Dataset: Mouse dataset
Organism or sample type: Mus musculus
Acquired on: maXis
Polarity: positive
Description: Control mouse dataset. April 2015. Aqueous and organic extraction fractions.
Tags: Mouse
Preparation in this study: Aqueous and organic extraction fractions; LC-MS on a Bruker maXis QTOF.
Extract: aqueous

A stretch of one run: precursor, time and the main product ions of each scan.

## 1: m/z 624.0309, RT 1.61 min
peak, Peak m/z, relative abundance
1, 622.028, 10000
2, 540.005, 1246
3, 477.988, 421
4, 558.014, 399
5, 624.031, 296
6, 393.969, 267
7, 475.993, 254
8, 455.985, 227
9, 541.007, 172
10, 331.953, 145
11, 415.972, 136
12, 413.977, 136
13, 351.959, 134

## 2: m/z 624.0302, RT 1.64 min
peak, Peak m/z, relative abundance
1, 622.028, 10000
2, 540.005, 1124
3, 477.989, 434
4, 558.014, 421
5, 393.970, 307
6, 475.992, 283
7, 624.031, 220
8, 455.985, 197
9, 413.974, 172
10, 541.008, 170
11, 415.971, 165
12, 331.952, 165
13, 351.958, 137
14, 269.934, 107

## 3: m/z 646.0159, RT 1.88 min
peak, Peak m/z, relative abundance
1, 644.006, 10000
2, 209.089, 1183
3, 319.209, 1080
4, 456.842, 1021
5, 425.446, 932
6, 603.959, 932
7, 624.032, 843
8, 477.993, 828
9, 506.600, 828
10, 520.454, 828
11, 247.995, 814
12, 264.007, 814
13, 232.093, 799
14, 451.125, 799

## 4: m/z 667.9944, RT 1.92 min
peak, Peak m/z, relative abundance
1, 622.027, 10000
2, 623.027, 4651
3, 540.003, 1160
4, 477.999, 934
5, 455.974, 914
6, 624.028, 728
7, 312.993, 629
8, 421.151, 620
9, 490.069, 620
10, 633.932, 590
11, 428.876, 570
12, 419.963, 541
13, 540.077, 521
14, 474.501, 511

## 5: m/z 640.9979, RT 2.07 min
peak, Peak m/z, relative abundance
1, 602.020, 10000
2, 276.075, 3669
3, 376.919, 3350
4, 603.014, 3303
5, 136.068, 2935
6, 295.180, 2935
7, 339.924, 2935
8, 403.136, 2935
9, 539.997, 2891
10, 289.970, 2751
11, 431.130, 2751
12, 192.971, 2708
13, 447.843, 2661
14, 358.963, 2568

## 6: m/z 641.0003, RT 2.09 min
peak, Peak m/z, relative abundance
1, 602.016, 10000
2, 518.021, 3167
3, 226.116, 2556
4, 540.007, 2500
5, 603.023, 2278
6, 217.119, 2111
7, 582.001, 2084
8, 312.866, 2000
9, 563.011, 1917
10, 619.949, 1917
11, 360.972, 1833
12, 396.950, 1833
13, 429.800, 1833
14, 562.756, 1805

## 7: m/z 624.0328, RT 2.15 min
peak, Peak m/z, relative abundance
1, 622.028, 10000
2, 540.006, 1174
3, 477.988, 462
4, 558.015, 357
5, 475.993, 283
6, 455.985, 271
7, 624.032, 268
8, 393.969, 251
9, 331.952, 183
10, 415.971, 180
11, 413.976, 177
12, 541.008, 176
13, 351.959, 114

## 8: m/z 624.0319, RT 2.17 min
peak, Peak m/z, relative abundance
1, 622.028, 10000
2, 540.004, 1003
3, 477.987, 498
4, 558.015, 377
5, 393.971, 277
6, 455.985, 247
7, 475.992, 247
8, 624.033, 234
9, 413.975, 197
10, 331.954, 184
11, 351.959, 160
12, 415.971, 153
13, 541.008, 148
14, 289.942, 106

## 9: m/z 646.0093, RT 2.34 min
peak, Peak m/z, relative abundance
1, 644.004, 10000
2, 582.040, 1433
3, 646.010, 1274
4, 472.076, 1210
5, 479.992, 1194
6, 371.687, 1083
7, 587.005, 1083
8, 312.124, 1035
9, 432.933, 1035
10, 396.902, 1019
11, 548.649, 1019
12, 426.395, 988
13, 131.090, 971
14, 447.241, 971

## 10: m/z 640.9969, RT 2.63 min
peak, Peak m/z, relative abundance
1, 602.018, 10000
2, 186.073, 3948
3, 442.975, 3608
4, 515.237, 2668
5, 619.966, 2668
6, 391.670, 2632
7, 104.070, 2556
8, 280.951, 2556
9, 327.023, 2556
10, 507.245, 2520
11, 532.234, 2520
12, 579.979, 2520
13, 376.097, 2482
14, 434.135, 2482

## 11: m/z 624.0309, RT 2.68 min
peak, Peak m/z, relative abundance
1, 622.029, 10000
2, 540.005, 1243
3, 477.988, 471
4, 558.014, 382
5, 475.990, 271
6, 393.970, 245
7, 455.985, 235
8, 624.031, 231
9, 413.975, 210
10, 541.007, 181
11, 415.971, 163
12, 351.959, 162
13, 331.952, 143
14, 289.943, 134

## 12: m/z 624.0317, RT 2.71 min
peak, Peak m/z, relative abundance
1, 622.029, 10000
2, 540.004, 1052
3, 477.988, 402
4, 558.015, 400
5, 455.985, 268
6, 624.032, 263
7, 475.992, 259
8, 393.969, 220
9, 413.976, 197
10, 541.005, 165
11, 415.972, 160
12, 351.959, 143
13, 331.953, 134

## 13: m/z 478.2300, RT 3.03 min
peak, Peak m/z, relative abundance
1, 173.128, 10000
2, 260.105, 6738
3, 261.091, 4219
4, 101.070, 3162
5, 201.121, 3013
6, 150.057, 2974
7, 167.080, 2213
8, 278.116, 1621
9, 213.084, 1591
10, 262.086, 1344
11, 174.129, 1274
12, 329.180, 1265
13, 319.146, 1205
14, 184.111, 1186

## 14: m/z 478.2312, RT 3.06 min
peak, Peak m/z, relative abundance
1, 260.104, 10000
2, 173.127, 6636
3, 213.089, 3479
4, 167.082, 3130
5, 101.069, 3105
6, 201.125, 2568
7, 150.059, 2195
8, 262.091, 2133
9, 261.089, 1882
10, 278.113, 1796
11, 242.147, 1509
12, 173.156, 1484
13, 131.117, 1434
14, 129.107, 1322

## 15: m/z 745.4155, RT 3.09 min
peak, Peak m/z, relative abundance
1, 745.415, 10000
2, 622.028, 1243
3, 225.118, 1000
4, 399.236, 963
5, 400.232, 953
6, 599.344, 925
7, 728.416, 916
8, 487.275, 860
9, 481.283, 776
10, 382.201, 748
11, 330.120, 720
12, 722.279, 720
13, 553.457, 710
14, 248.128, 701

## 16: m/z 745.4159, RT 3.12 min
peak, Peak m/z, relative abundance
1, 745.419, 10000
2, 129.103, 1565
3, 527.717, 1418
4, 504.537, 1381
5, 322.146, 1362
6, 615.641, 1362
7, 180.950, 1271
8, 581.742, 1271
9, 493.123, 1234
10, 660.707, 1234
11, 416.004, 1215
12, 619.356, 1215
13, 459.172, 1197
14, 706.013, 1197

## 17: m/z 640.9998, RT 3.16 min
peak, Peak m/z, relative abundance
1, 602.024, 10000
2, 169.098, 3564
3, 383.458, 2910
4, 461.740, 2827
5, 533.144, 2827
6, 560.592, 2827
7, 240.133, 2747
8, 249.971, 2747
9, 251.111, 2664
10, 325.043, 2664
11, 489.078, 2664
12, 507.124, 2664
13, 533.195, 2664
14, 542.000, 2664

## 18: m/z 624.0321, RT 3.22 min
peak, Peak m/z, relative abundance
1, 622.028, 10000
2, 540.004, 1245
3, 477.988, 497
4, 558.016, 380
5, 393.969, 298
6, 475.992, 295
7, 413.975, 255
8, 624.031, 251
9, 455.986, 242
10, 331.954, 172
11, 541.007, 172
12, 415.970, 163
13, 353.955, 107
14, 351.960, 102

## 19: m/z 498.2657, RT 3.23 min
peak, Peak m/z, relative abundance
1, 187.142, 10000
2, 129.101, 3914
3, 401.192, 2883
4, 142.126, 2861
5, 171.109, 2700
6, 312.687, 2472
7, 234.986, 2334
8, 417.194, 2334
9, 226.122, 2289
10, 230.108, 2289
11, 148.061, 2197
12, 215.135, 2083
13, 222.123, 2059
14, 268.166, 2014

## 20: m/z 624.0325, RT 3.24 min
peak, Peak m/z, relative abundance
1, 622.028, 10000
2, 540.004, 1311
3, 477.988, 495
4, 558.016, 383
5, 393.970, 348
6, 475.993, 300
7, 455.986, 263
8, 624.033, 257
9, 413.974, 241
10, 415.972, 182
11, 541.008, 163
12, 331.951, 158
13, 351.958, 115
14, 290.928, 102

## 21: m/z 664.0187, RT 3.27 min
peak, Peak m/z, relative abundance
1, 622.027, 10000
2, 187.146, 5908
3, 129.106, 3064
4, 592.987, 2786
5, 592.310, 2292
6, 136.079, 2036
7, 199.108, 1917
8, 573.420, 1838
9, 226.124, 1818
10, 202.078, 1720
11, 575.256, 1621
12, 586.962, 1542
13, 613.145, 1542
14, 539.993, 1522

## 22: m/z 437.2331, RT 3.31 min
peak, Peak m/z, relative abundance
1, 437.236, 10000
2, 317.165, 2374
3, 147.117, 1528
4, 120.079, 1493
5, 357.197, 1385
6, 278.966, 1367
7, 388.812, 1367
8, 169.073, 1331
9, 337.141, 1295
10, 183.142, 1277
11, 130.084, 1241
12, 313.141, 1241
13, 430.193, 1241
14, 127.056, 1223

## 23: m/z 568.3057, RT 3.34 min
peak, Peak m/z, relative abundance
1, 272.104, 10000
2, 290.118, 6118
3, 161.071, 5513
4, 173.127, 4309
5, 343.178, 3169
6, 240.138, 2947
7, 189.068, 2856
8, 371.180, 2634
9, 202.125, 2590
10, 113.070, 2566
11, 203.099, 2478
12, 201.122, 2277
13, 281.145, 2277
14, 129.103, 2209

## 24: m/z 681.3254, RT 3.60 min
peak, Peak m/z, relative abundance
1, 622.027, 10000
2, 623.029, 2205
3, 226.158, 1453
4, 371.176, 1392
5, 136.073, 1084
6, 326.681, 1047
7, 247.134, 985
8, 540.001, 973
9, 525.798, 961
10, 476.732, 923
11, 565.526, 923
12, 207.114, 899
13, 438.771, 887
14, 503.661, 887

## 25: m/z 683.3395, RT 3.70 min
peak, Peak m/z, relative abundance
1, 622.025, 10000
2, 623.025, 2480
3, 129.102, 1323
4, 425.175, 1218
5, 270.104, 1017
6, 136.078, 973
7, 674.334, 920
8, 645.975, 885
9, 671.326, 833
10, 661.638, 815
11, 602.035, 762
12, 261.152, 754
13, 683.339, 728
14, 662.012, 718

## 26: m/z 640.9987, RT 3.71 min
peak, Peak m/z, relative abundance
1, 602.013, 10000
2, 185.098, 4895
3, 136.073, 4351
4, 261.153, 3557
5, 603.023, 3557
6, 398.160, 3472
7, 444.262, 3054
8, 554.961, 3054
9, 324.200, 3013
10, 340.056, 3013
11, 487.262, 2971
12, 124.034, 2930
13, 485.191, 2888
14, 226.146, 2844

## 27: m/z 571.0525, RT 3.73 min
peak, Peak m/z, relative abundance
1, 129.101, 10000
2, 120.079, 2585
3, 199.110, 2247
4, 213.086, 2183
5, 110.074, 1814
6, 136.077, 1798
7, 102.054, 1765
8, 275.202, 1718
9, 227.120, 1702
10, 327.175, 1702
11, 354.120, 1686
12, 184.107, 1670
13, 209.093, 1621
14, 235.109, 1605

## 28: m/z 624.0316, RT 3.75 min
peak, Peak m/z, relative abundance
1, 622.028, 10000
2, 540.004, 1283
3, 477.987, 566
4, 558.014, 454
5, 393.969, 361
6, 455.986, 325
7, 475.992, 318
8, 624.033, 277
9, 331.954, 196
10, 413.976, 195
11, 415.970, 180
12, 541.008, 177
13, 289.943, 150
14, 351.960, 113

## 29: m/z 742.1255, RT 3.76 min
peak, Peak m/z, relative abundance
1, 129.102, 10000
2, 226.120, 5576
3, 185.092, 3213
4, 147.081, 2854
5, 622.030, 2854
6, 261.157, 2776
7, 159.073, 2725
8, 199.104, 2725
9, 120.078, 2700
10, 111.090, 2622
11, 209.100, 2544
12, 530.191, 2339
13, 173.123, 2313
14, 543.301, 2288

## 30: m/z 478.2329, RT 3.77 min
peak, Peak m/z, relative abundance
1, 129.101, 10000
2, 120.080, 5952
3, 173.125, 2218
4, 226.152, 2052
5, 169.096, 2034
6, 208.099, 1996
7, 226.121, 1941
8, 244.127, 1941
9, 148.055, 1923
10, 198.122, 1923
11, 341.174, 1775
12, 442.221, 1608
13, 102.052, 1589
14, 84.079, 1516

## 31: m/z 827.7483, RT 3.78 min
peak, Peak m/z, relative abundance
1, 129.101, 10000
2, 226.117, 1997
3, 213.085, 1967
4, 240.134, 1737
5, 244.128, 1467
6, 102.054, 1174
7, 185.091, 1168
8, 187.070, 1036
9, 344.126, 954
10, 313.186, 936
11, 183.149, 919
12, 544.204, 847
13, 130.106, 809
14, 217.081, 778

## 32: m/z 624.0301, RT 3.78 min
peak, Peak m/z, relative abundance
1, 622.028, 10000
2, 540.005, 1271
3, 477.987, 517
4, 558.016, 362
5, 475.993, 282
6, 455.985, 256
7, 393.970, 250
8, 624.031, 233
9, 129.102, 182
10, 413.978, 182
11, 541.005, 161
12, 415.971, 150
13, 331.954, 136
14, 351.957, 130

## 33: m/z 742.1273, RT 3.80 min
peak, Peak m/z, relative abundance
1, 129.102, 10000
2, 227.107, 2903
3, 102.056, 2708
4, 272.162, 2445
5, 240.130, 2423
6, 150.053, 2227
7, 231.093, 2206
8, 244.133, 2184
9, 642.827, 2184
10, 622.027, 2030
11, 549.264, 1833
12, 616.071, 1769
13, 681.629, 1659
14, 582.645, 1616

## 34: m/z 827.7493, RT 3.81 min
peak, Peak m/z, relative abundance
1, 129.101, 10000
2, 226.119, 3025
3, 240.134, 2778
4, 244.129, 2678
5, 213.086, 1979
6, 183.147, 1658
7, 217.081, 1438
8, 585.250, 1375
9, 544.213, 1223
10, 187.068, 1220
11, 185.092, 1201
12, 258.145, 1084
13, 344.125, 1003
14, 313.185, 994

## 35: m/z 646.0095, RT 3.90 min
peak, Peak m/z, relative abundance
1, 644.009, 10000
2, 185.093, 3354
3, 183.076, 2766
4, 129.101, 2180
5, 165.080, 1970
6, 300.158, 1908
7, 512.476, 1865
8, 120.079, 1824
9, 226.124, 1803
10, 622.040, 1803
11, 431.229, 1698
12, 538.539, 1614
13, 458.767, 1593
14, 252.017, 1572

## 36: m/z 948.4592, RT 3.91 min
peak, Peak m/z, relative abundance
1, 316.115, 10000
2, 387.149, 5942
3, 227.063, 2913
4, 288.118, 2188
5, 317.115, 2188
6, 388.151, 2151
7, 948.465, 1633
8, 369.132, 1353
9, 814.371, 1243
10, 286.097, 1234
11, 189.088, 1035
12, 228.071, 962
13, 102.058, 917
14, 129.105, 871

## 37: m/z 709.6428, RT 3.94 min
peak, Peak m/z, relative abundance
1, 129.101, 10000
2, 226.116, 3784
3, 240.132, 2905
4, 213.085, 2566
5, 106.050, 2325
6, 216.134, 1805
7, 244.129, 1661
8, 102.053, 1624
9, 183.149, 1603
10, 217.084, 1526
11, 195.074, 1180
12, 185.093, 1176
13, 187.067, 1171
14, 585.250, 1167

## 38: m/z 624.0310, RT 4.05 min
peak, Peak m/z, relative abundance
1, 622.029, 10000
2, 540.005, 1086
3, 477.988, 415
4, 558.015, 374
5, 624.031, 278
6, 393.969, 246
7, 455.987, 242
8, 475.994, 206
9, 413.974, 200
10, 415.971, 168
11, 331.952, 167
12, 541.009, 147
13, 351.958, 115

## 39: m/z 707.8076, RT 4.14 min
peak, Peak m/z, relative abundance
1, 129.101, 10000
2, 244.124, 3142
3, 226.116, 2360
4, 120.080, 2312
5, 207.111, 2263
6, 187.070, 2031
7, 215.134, 1702
8, 102.059, 1664
9, 424.218, 1519
10, 564.926, 1489
11, 156.077, 1470
12, 340.155, 1460
13, 187.146, 1422
14, 705.992, 1383

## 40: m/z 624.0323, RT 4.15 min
peak, Peak m/z, relative abundance
1, 622.029, 10000
2, 540.005, 1385
3, 477.988, 535
4, 558.015, 471
5, 393.969, 320
6, 475.994, 281
7, 624.033, 276
8, 413.976, 265
9, 455.986, 237
10, 415.970, 195
11, 541.009, 171
12, 331.952, 149
13, 351.958, 120

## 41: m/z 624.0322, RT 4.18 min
peak, Peak m/z, relative abundance
1, 622.028, 10000
2, 540.005, 1326
3, 477.987, 451
4, 558.016, 448
5, 393.970, 341
6, 475.992, 300
7, 624.032, 286
8, 455.988, 242
9, 415.973, 233
10, 413.976, 221
11, 541.007, 152
12, 331.952, 150
13, 351.958, 149
14, 457.977, 108

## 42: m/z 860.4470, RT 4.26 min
peak, Peak m/z, relative abundance
1, 343.195, 10000
2, 518.261, 2993
3, 242.148, 2898
4, 860.443, 2727
5, 500.242, 2367
6, 277.119, 2291
7, 355.165, 2216
8, 390.212, 2064
9, 214.154, 1970
10, 389.220, 1932
11, 169.098, 1895
12, 215.151, 1818
13, 120.078, 1742
14, 344.199, 1742

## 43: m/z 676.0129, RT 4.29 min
peak, Peak m/z, relative abundance
1, 223.152, 10000
2, 233.147, 9766
3, 110.072, 9272
4, 251.150, 8447
5, 529.236, 7539
6, 129.104, 6890
7, 570.790, 5908
8, 173.088, 4922
9, 183.149, 4844
10, 326.170, 3965
11, 252.152, 3911
12, 530.243, 3860
13, 622.028, 3809
14, 226.151, 3679

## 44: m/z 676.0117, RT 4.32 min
peak, Peak m/z, relative abundance
1, 223.154, 10000
2, 251.148, 9814
3, 129.102, 6421
4, 529.239, 6367
5, 110.068, 6074
6, 233.147, 5176
7, 315.129, 3394
8, 634.816, 2881
9, 327.179, 2751
10, 187.141, 2678
11, 183.149, 2642
12, 178.132, 2625
13, 252.153, 2605
14, 226.148, 2532

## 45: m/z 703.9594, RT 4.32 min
peak, Peak m/z, relative abundance
1, 214.156, 10000
2, 197.129, 6162
3, 120.080, 5449
4, 644.005, 4934
5, 196.143, 3323
6, 129.100, 3223
7, 277.118, 3022
8, 110.071, 2725
9, 372.191, 2491
10, 133.058, 2426
11, 240.135, 2310
12, 246.140, 2292
13, 456.233, 2225
14, 129.067, 2209

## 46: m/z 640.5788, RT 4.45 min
peak, Peak m/z, relative abundance
1, 602.018, 10000
2, 129.102, 6519
3, 185.127, 5903
4, 157.131, 5820
5, 493.720, 4958
6, 110.070, 4263
7, 603.021, 4099
8, 483.115, 3730
9, 188.068, 3606
10, 343.172, 3564
11, 159.091, 3401
12, 302.153, 3401
13, 145.063, 3362
14, 185.059, 3320

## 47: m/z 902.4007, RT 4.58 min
peak, Peak m/z, relative abundance
1, 214.154, 10000
2, 242.148, 4490
3, 120.081, 4336
4, 389.216, 3845
5, 197.127, 3030
6, 893.413, 3010
7, 518.260, 2651
8, 473.253, 2349
9, 500.259, 2291
10, 224.139, 2197
11, 278.121, 2197
12, 782.355, 2159
13, 372.193, 2046
14, 884.919, 2046

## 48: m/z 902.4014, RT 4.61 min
peak, Peak m/z, relative abundance
1, 214.154, 10000
2, 120.080, 5967
3, 242.147, 4182
4, 372.188, 2817
5, 389.217, 2808
6, 518.259, 2329
7, 902.396, 2231
8, 197.130, 2192
9, 371.206, 2155
10, 196.142, 1871
11, 500.249, 1754
12, 110.072, 1735
13, 277.118, 1725
14, 169.133, 1511

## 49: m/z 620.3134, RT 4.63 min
peak, Peak m/z, relative abundance
1, 540.004, 10000
2, 477.987, 4177
3, 558.015, 3779
4, 393.969, 2512
5, 475.992, 2236
6, 455.985, 2072
7, 413.974, 1979
8, 351.959, 1628
9, 415.970, 1577
10, 331.952, 1522
11, 541.007, 1516
12, 289.942, 928
13, 290.925, 778
14, 373.961, 662

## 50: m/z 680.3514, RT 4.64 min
peak, Peak m/z, relative abundance
1, 622.028, 10000
2, 529.237, 2937
3, 110.071, 2400
4, 223.158, 2096
5, 247.164, 1931
6, 302.161, 1545
7, 634.809, 1531
8, 198.121, 1462
9, 257.161, 1434
10, 282.114, 1379
11, 248.165, 1338
12, 251.152, 1324
13, 252.158, 1255
14, 477.995, 1200

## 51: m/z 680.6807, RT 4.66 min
peak, Peak m/z, relative abundance
1, 622.026, 10000
2, 213.088, 2310
3, 635.314, 2184
4, 540.003, 1898
5, 110.070, 1882
6, 623.024, 1852
7, 554.309, 1772
8, 326.176, 1757
9, 223.154, 1709
10, 211.139, 1598
11, 529.241, 1582
12, 173.092, 1550
13, 654.329, 1534
14, 136.075, 1519

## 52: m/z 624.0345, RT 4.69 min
peak, Peak m/z, relative abundance
1, 622.029, 10000
2, 540.005, 1218
3, 477.988, 576
4, 558.015, 359
5, 393.969, 338
6, 455.986, 285
7, 475.993, 278
8, 624.031, 216
9, 415.972, 210
10, 413.976, 188
11, 541.007, 174
12, 331.954, 155
13, 351.959, 145
14, 289.942, 116

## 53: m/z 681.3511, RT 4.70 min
peak, Peak m/z, relative abundance
1, 622.027, 10000
2, 146.116, 1597
3, 110.072, 1556
4, 129.100, 1543
5, 167.080, 1339
6, 326.182, 1312
7, 136.077, 1272
8, 623.022, 1272
9, 240.133, 1259
10, 251.145, 1245
11, 513.270, 1232
12, 226.149, 1218
13, 430.403, 1191
14, 244.101, 1136

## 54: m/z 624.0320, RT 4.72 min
peak, Peak m/z, relative abundance
1, 622.028, 10000
2, 540.005, 1246
3, 477.988, 578
4, 558.014, 417
5, 475.994, 355
6, 393.969, 283
7, 455.987, 249
8, 624.033, 224
9, 413.975, 195
10, 415.971, 185
11, 331.951, 164
12, 541.008, 154
13, 351.961, 139
14, 395.964, 106

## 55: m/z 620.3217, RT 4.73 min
peak, Peak m/z, relative abundance
1, 540.005, 10000
2, 477.988, 3594
3, 558.015, 3469
4, 475.993, 2295
5, 393.969, 1927
6, 455.985, 1846
7, 415.973, 1813
8, 413.977, 1641
9, 541.008, 1152
10, 331.952, 1019
11, 351.961, 847
12, 289.943, 820
13, 391.975, 741
14, 353.957, 677

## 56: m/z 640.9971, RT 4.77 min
peak, Peak m/z, relative abundance
1, 129.102, 10000
2, 110.068, 8271
3, 201.121, 4917
4, 602.016, 4519
5, 155.081, 3589
6, 156.045, 3521
7, 211.111, 3455
8, 237.077, 3455
9, 599.279, 3289
10, 136.074, 3157
11, 592.831, 2991
12, 173.092, 2957
13, 120.082, 2925
14, 325.212, 2891

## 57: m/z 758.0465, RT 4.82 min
peak, Peak m/z, relative abundance
1, 129.102, 10000
2, 120.079, 4976
3, 261.158, 4600
4, 758.046, 3899
5, 226.116, 3875
6, 244.126, 3774
7, 280.129, 3401
8, 240.135, 3049
9, 225.122, 3000
10, 169.098, 2900
11, 183.112, 2900
12, 186.089, 2749
13, 227.113, 2676
14, 646.826, 2576

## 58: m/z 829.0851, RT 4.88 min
peak, Peak m/z, relative abundance
1, 251.148, 10000
2, 110.069, 6191
3, 529.244, 5669
4, 261.085, 5601
5, 278.117, 5239
6, 173.126, 5059
7, 129.101, 3560
8, 183.107, 3333
9, 201.116, 3083
10, 574.622, 3062
11, 260.104, 2881
12, 375.200, 2856
13, 622.027, 2856
14, 284.148, 2834

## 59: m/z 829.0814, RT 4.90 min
peak, Peak m/z, relative abundance
1, 261.089, 10000
2, 223.153, 8486
3, 260.104, 8457
4, 251.148, 7578
5, 278.114, 6914
6, 529.234, 6514
7, 244.087, 5640
8, 173.125, 4946
9, 626.309, 4893
10, 622.032, 4255
11, 326.171, 4175
12, 454.230, 4070
13, 242.148, 3857
14, 530.241, 3750

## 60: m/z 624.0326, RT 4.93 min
peak, Peak m/z, relative abundance
1, 622.028, 10000
2, 540.005, 1189
3, 558.014, 549
4, 477.988, 527
5, 455.986, 318
6, 393.969, 297
7, 475.993, 277
8, 624.030, 235
9, 413.975, 212
10, 351.961, 178
11, 415.971, 176
12, 541.005, 159
13, 331.953, 143

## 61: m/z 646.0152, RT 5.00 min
peak, Peak m/z, relative abundance
1, 644.011, 10000
2, 120.080, 2000
3, 323.219, 1920
4, 132.083, 1760
5, 171.105, 1760
6, 213.084, 1680
7, 574.259, 1560
8, 229.125, 1541
9, 228.174, 1520
10, 618.321, 1520
11, 601.926, 1479
12, 292.169, 1460
13, 344.896, 1460
14, 226.150, 1440

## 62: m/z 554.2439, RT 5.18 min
peak, Peak m/z, relative abundance
1, 554.244, 10000
2, 518.224, 2185
3, 536.226, 2137
4, 226.162, 1188
5, 240.064, 1105
6, 495.499, 998
7, 483.566, 938
8, 537.238, 903
9, 233.794, 879
10, 400.029, 844
11, 311.109, 831
12, 317.062, 831
13, 519.200, 831
14, 129.108, 820

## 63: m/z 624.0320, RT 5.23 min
peak, Peak m/z, relative abundance
1, 622.028, 10000
2, 540.005, 1157
3, 477.988, 450
4, 558.014, 407
5, 393.969, 306
6, 624.031, 287
7, 475.993, 251
8, 455.985, 195
9, 415.971, 155
10, 541.006, 148
11, 351.958, 132
12, 413.975, 127
13, 331.953, 120

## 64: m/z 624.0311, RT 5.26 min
peak, Peak m/z, relative abundance
1, 622.029, 10000
2, 540.005, 1188
3, 477.988, 527
4, 558.015, 466
5, 393.970, 272
6, 624.033, 262
7, 475.993, 238
8, 413.977, 226
9, 455.985, 220
10, 541.009, 190
11, 415.971, 159
12, 331.953, 135
13, 351.958, 113

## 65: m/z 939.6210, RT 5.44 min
peak, Peak m/z, relative abundance
1, 260.105, 10000
2, 129.100, 9238
3, 149.072, 5239
4, 187.142, 4026
5, 357.164, 4026
6, 300.114, 3696
7, 373.187, 3696
8, 201.124, 3569
9, 797.487, 3494
10, 215.139, 3164
11, 666.378, 3164
12, 668.929, 3140
13, 570.317, 3113
14, 457.264, 3064

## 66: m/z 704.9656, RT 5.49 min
peak, Peak m/z, relative abundance
1, 129.102, 10000
2, 260.105, 7427
3, 136.075, 4736
4, 187.143, 4563
5, 373.185, 4368
6, 300.118, 4036
7, 120.080, 3760
8, 215.136, 3660
9, 149.073, 3398
10, 644.013, 3015
11, 668.900, 2957
12, 102.054, 2856
13, 669.407, 2776
14, 104.052, 2698

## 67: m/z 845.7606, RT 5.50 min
peak, Peak m/z, relative abundance
1, 129.101, 10000
2, 260.105, 9429
3, 373.187, 4521
4, 797.482, 4229
5, 383.157, 3528
6, 669.403, 3516
7, 149.073, 3464
8, 186.120, 3313
9, 668.897, 3223
10, 732.950, 3223
11, 215.136, 3159
12, 187.142, 3135
13, 243.080, 3005
14, 401.166, 2942

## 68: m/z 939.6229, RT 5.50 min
peak, Peak m/z, relative abundance
1, 260.103, 10000
2, 129.102, 6792
3, 373.185, 4990
4, 104.052, 4500
5, 149.075, 4463
6, 215.139, 4116
7, 201.121, 4006
8, 300.118, 3899
9, 187.142, 3789
10, 185.090, 2732
11, 656.883, 2715
12, 243.135, 2695
13, 261.112, 2678
14, 733.963, 2605

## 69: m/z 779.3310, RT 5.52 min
peak, Peak m/z, relative abundance
1, 129.102, 10000
2, 260.106, 5239
3, 187.141, 4683
4, 243.133, 3079
5, 104.052, 2263
6, 136.074, 2065
7, 149.073, 2050
8, 186.125, 2009
9, 215.136, 1986
10, 110.071, 1812
11, 201.122, 1804
12, 725.930, 1788
13, 261.107, 1780
14, 185.092, 1598

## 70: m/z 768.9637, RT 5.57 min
peak, Peak m/z, relative abundance
1, 129.102, 10000
2, 260.106, 5874
3, 215.138, 3713
4, 187.145, 3413
5, 186.123, 3320
6, 136.074, 3240
7, 149.075, 3142
8, 732.948, 2808
9, 203.064, 2668
10, 668.903, 2421
11, 201.121, 2405
12, 669.409, 2394
13, 300.118, 2205
14, 304.110, 2108

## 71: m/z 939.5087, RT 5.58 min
peak, Peak m/z, relative abundance
1, 260.103, 10000
2, 187.143, 8359
3, 129.102, 6587
4, 215.138, 5474
5, 243.130, 3887
6, 244.093, 3630
7, 186.123, 3247
8, 197.125, 2883
9, 136.076, 2864
10, 480.181, 2683
11, 526.310, 2554
12, 733.449, 2537
13, 261.110, 2445
14, 300.123, 2372

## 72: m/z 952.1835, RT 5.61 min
peak, Peak m/z, relative abundance
1, 129.102, 10000
2, 260.104, 9971
3, 215.135, 6060
4, 373.192, 5015
5, 244.105, 4353
6, 401.164, 3940
7, 243.079, 3665
8, 828.436, 3416
9, 262.108, 3223
10, 136.078, 3196
11, 909.866, 3196
12, 389.215, 3169
13, 159.090, 3086
14, 101.073, 3057

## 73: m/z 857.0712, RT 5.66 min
peak, Peak m/z, relative abundance
1, 260.105, 10000
2, 215.136, 7441
3, 214.155, 4839
4, 149.074, 4517
5, 187.143, 4387
6, 120.082, 4343
7, 129.101, 4343
8, 725.918, 4236
9, 592.322, 3914
10, 201.122, 3635
11, 110.071, 3440
12, 789.980, 3354
13, 373.189, 3313
14, 726.418, 3291

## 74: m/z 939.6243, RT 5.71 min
peak, Peak m/z, relative abundance
1, 129.101, 10000
2, 187.143, 4414
3, 520.262, 4004
4, 243.076, 3716
5, 260.105, 3716
6, 373.187, 3613
7, 120.079, 3081
8, 215.140, 3018
9, 344.175, 2854
10, 104.055, 2690
11, 668.902, 2566
12, 188.145, 2444
13, 733.446, 2361
14, 110.069, 2341

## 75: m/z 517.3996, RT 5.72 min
peak, Peak m/z, relative abundance
1, 337.251, 10000
2, 517.404, 6143
3, 159.113, 4700
4, 208.062, 3782
5, 462.260, 3577
6, 126.023, 3501
7, 430.332, 2771
8, 319.239, 2754
9, 448.336, 2472
10, 463.265, 2472
11, 338.255, 2360
12, 228.149, 2191
13, 213.163, 2097
14, 275.200, 2023

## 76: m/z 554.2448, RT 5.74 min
peak, Peak m/z, relative abundance
1, 554.246, 10000
2, 536.235, 1394
3, 518.233, 634
4, 469.572, 572
5, 537.228, 515
6, 511.287, 503
7, 376.700, 440
8, 500.208, 440
9, 424.962, 408
10, 513.320, 408
11, 181.130, 396
12, 192.110, 396
13, 270.790, 396
14, 416.143, 377

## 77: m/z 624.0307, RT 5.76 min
peak, Peak m/z, relative abundance
1, 622.029, 10000
2, 540.005, 1357
3, 558.016, 547
4, 477.987, 494
5, 393.969, 327
6, 475.993, 300
7, 331.953, 260
8, 624.032, 246
9, 455.987, 224
10, 413.973, 212
11, 415.973, 195
12, 541.008, 158
13, 351.959, 130

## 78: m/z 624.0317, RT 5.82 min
peak, Peak m/z, relative abundance
1, 622.029, 10000
2, 540.004, 1285
3, 477.988, 488
4, 558.014, 417
5, 475.991, 351
6, 393.970, 338
7, 455.986, 334
8, 415.971, 262
9, 624.033, 226
10, 413.976, 210
11, 541.006, 175
12, 331.953, 162
13, 457.982, 127
14, 478.988, 114

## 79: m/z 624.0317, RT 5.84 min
peak, Peak m/z, relative abundance
1, 622.029, 10000
2, 540.005, 1204
3, 477.988, 626
4, 558.015, 409
5, 455.987, 340
6, 393.970, 288
7, 624.035, 271
8, 331.954, 237
9, 475.992, 234
10, 413.974, 181
11, 415.971, 137
12, 541.007, 121
13, 351.960, 114

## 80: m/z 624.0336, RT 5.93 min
peak, Peak m/z, relative abundance
1, 622.028, 10000
2, 540.004, 1081
3, 477.989, 484
4, 558.014, 374
5, 475.993, 283
6, 624.032, 265
7, 393.971, 244
8, 455.986, 241
9, 331.953, 186
10, 541.005, 172
11, 415.970, 170
12, 413.975, 164
13, 351.960, 128

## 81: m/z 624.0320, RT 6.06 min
peak, Peak m/z, relative abundance
1, 622.028, 10000
2, 540.004, 1307
3, 477.990, 468
4, 558.013, 397
5, 393.970, 357
6, 475.993, 292
7, 624.034, 259
8, 455.987, 225
9, 413.976, 223
10, 331.954, 212
11, 415.972, 185
12, 541.008, 159
13, 351.961, 146
14, 289.943, 117

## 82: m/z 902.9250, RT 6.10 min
peak, Peak m/z, relative abundance
1, 129.101, 10000
2, 136.075, 9180
3, 120.082, 4846
4, 101.073, 3794
5, 110.071, 3770
6, 300.113, 3743
7, 226.158, 3589
8, 159.092, 3538
9, 661.354, 3230
10, 155.083, 3076
11, 245.082, 3000
12, 805.439, 2949
13, 685.366, 2795
14, 716.387, 2795

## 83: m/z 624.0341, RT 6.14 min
peak, Peak m/z, relative abundance
1, 622.029, 10000
2, 540.005, 1132
3, 477.989, 500
4, 558.015, 443
5, 393.970, 340
6, 475.991, 299
7, 455.987, 281
8, 624.032, 216
9, 413.976, 212
10, 415.972, 208
11, 331.952, 173
12, 541.008, 135
13, 351.961, 125
14, 395.964, 116

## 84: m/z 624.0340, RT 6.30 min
peak, Peak m/z, relative abundance
1, 622.029, 10000
2, 540.005, 1434
3, 477.989, 497
4, 558.017, 400
5, 475.992, 338
6, 393.969, 260
7, 624.030, 251
8, 455.986, 238
9, 413.976, 226
10, 415.972, 205
11, 541.005, 195
12, 289.942, 144
13, 351.958, 134
14, 331.952, 123

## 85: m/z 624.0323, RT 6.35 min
peak, Peak m/z, relative abundance
1, 622.029, 10000
2, 540.006, 1225
3, 477.989, 480
4, 558.014, 386
5, 393.970, 344
6, 475.992, 268
7, 624.032, 214
8, 455.988, 183
9, 351.959, 182
10, 413.976, 168
11, 415.971, 160
12, 541.008, 159
13, 331.953, 139
14, 457.984, 101

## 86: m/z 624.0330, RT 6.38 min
peak, Peak m/z, relative abundance
1, 622.029, 10000
2, 540.007, 1219
3, 477.988, 441
4, 558.016, 399
5, 393.969, 322
6, 455.985, 284
7, 624.030, 278
8, 475.994, 244
9, 415.972, 231
10, 331.954, 206
11, 541.009, 186
12, 413.976, 160
13, 457.981, 111
14, 478.985, 107

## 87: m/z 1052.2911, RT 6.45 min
peak, Peak m/z, relative abundance
1, 431.274, 10000
2, 129.100, 4141
3, 110.069, 3875
4, 136.076, 3779
5, 432.276, 3225
6, 622.023, 3035
7, 120.080, 2825
8, 283.144, 2749
9, 644.006, 2634
10, 173.126, 2462
11, 937.859, 2385
12, 141.096, 2367
13, 212.100, 2233
14, 454.169, 2233

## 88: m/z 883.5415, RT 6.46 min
peak, Peak m/z, relative abundance
1, 129.102, 10000
2, 120.081, 9673
3, 159.090, 9360
4, 786.782, 8232
5, 136.075, 8218
6, 274.108, 7314
7, 110.072, 7217
8, 786.444, 7173
9, 169.096, 6768
10, 875.845, 6108
11, 787.105, 5107
12, 876.169, 4595
13, 211.146, 4282
14, 173.128, 4109

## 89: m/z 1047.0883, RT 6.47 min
peak, Peak m/z, relative abundance
1, 159.090, 10000
2, 129.102, 4265
3, 786.783, 3887
4, 254.110, 3699
5, 185.089, 3567
6, 786.449, 3567
7, 201.085, 3547
8, 787.116, 3093
9, 120.080, 3057
10, 183.149, 2961
11, 657.126, 2925
12, 157.096, 2830
13, 875.836, 2773
14, 136.074, 2754

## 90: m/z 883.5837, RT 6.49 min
peak, Peak m/z, relative abundance
1, 129.102, 10000
2, 136.076, 8281
3, 159.090, 7036
4, 786.454, 6836
5, 169.097, 5684
6, 110.072, 5625
7, 786.788, 5449
8, 169.134, 4199
9, 183.151, 3999
10, 787.120, 3823
11, 141.103, 3752
12, 197.130, 3730
13, 229.113, 3472
14, 120.079, 3459

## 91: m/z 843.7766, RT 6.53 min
peak, Peak m/z, relative abundance
1, 129.101, 10000
2, 136.075, 4202
3, 242.148, 3789
4, 268.161, 3484
5, 298.179, 2961
6, 183.147, 2944
7, 159.090, 2891
8, 102.056, 2729
9, 806.447, 2639
10, 432.269, 2585
11, 288.119, 2568
12, 274.104, 2549
13, 786.486, 2352
14, 265.121, 2334
